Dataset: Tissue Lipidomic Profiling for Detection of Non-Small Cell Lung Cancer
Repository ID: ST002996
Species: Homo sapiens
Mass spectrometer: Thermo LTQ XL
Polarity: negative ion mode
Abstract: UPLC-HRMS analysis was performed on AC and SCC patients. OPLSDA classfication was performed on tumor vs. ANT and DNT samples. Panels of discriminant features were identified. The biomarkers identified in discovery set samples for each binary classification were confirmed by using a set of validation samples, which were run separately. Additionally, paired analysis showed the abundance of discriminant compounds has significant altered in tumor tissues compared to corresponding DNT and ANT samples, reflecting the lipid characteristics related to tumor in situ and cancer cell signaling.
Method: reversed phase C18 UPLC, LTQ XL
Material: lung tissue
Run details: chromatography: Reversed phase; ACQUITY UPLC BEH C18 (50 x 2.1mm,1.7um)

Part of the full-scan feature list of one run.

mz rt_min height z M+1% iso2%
504.9922 10.44 4.7e4 - - -
337.0288 10.44 4.7e4 - - -
841.5782 10.46 1.2e5 - - -
224.8028 10.49 2.7e5 - - -
362.7141 10.49 1.2e5 - - -
801.5652 10.49 8.6e4 - - -
524.9983 10.49 6.7e4 - - -
402.9832 10.49 6.6e4 - - -
327.0058 10.49 6.1e4 - - -
462.9833 10.49 5.8e4 - - -
571.0017 10.49 4.6e4 - - -
226.8005 10.52 1.8e5 - - -
495.0275 10.52 4.7e4 - - -
568.5305 10.55 1.0e5 - - -
472.9857 10.55 6.0e4 - - -
474.9824 10.55 5.2e4 - - -
322.9775 10.55 5.0e4 - - -
542.9894 10.55 4.7e4 - - -
415.0198 10.58 5.3e4 - - -
158.9774 10.58 5.2e4 - - -
378.9826 10.58 5.1e4 - - -
460.9869 10.58 5.0e4 - - -
750.4726 10.60 1.0e5 - - -
443.0140 10.60 6.3e4 - - -
266.1031 10.60 5.9e4 - - -
453.0170 10.60 5.6e4 - - -
291.1599 10.63 5.3e4 - - -
617.0055 10.63 5.3e4 - - -
158.0811 10.63 5.0e4 - - -
541.0117 10.63 4.9e4 - - -
674.5127 10.66 2.5e5 1 44 -
261.8126 10.66 4.9e4 - - -
844.6068 10.69 8.9e4 - - -
527.0141 10.69 4.7e4 - - -
334.9776 10.69 4.6e4 - - -
227.0766 10.74 6.6e4 - - -
594.5465 10.80 1.8e5 1 58 -
507.0078 10.80 6.2e4 - - -
769.5207 10.80 5.5e4 - - -
547.0199 10.80 5.1e4 - - -
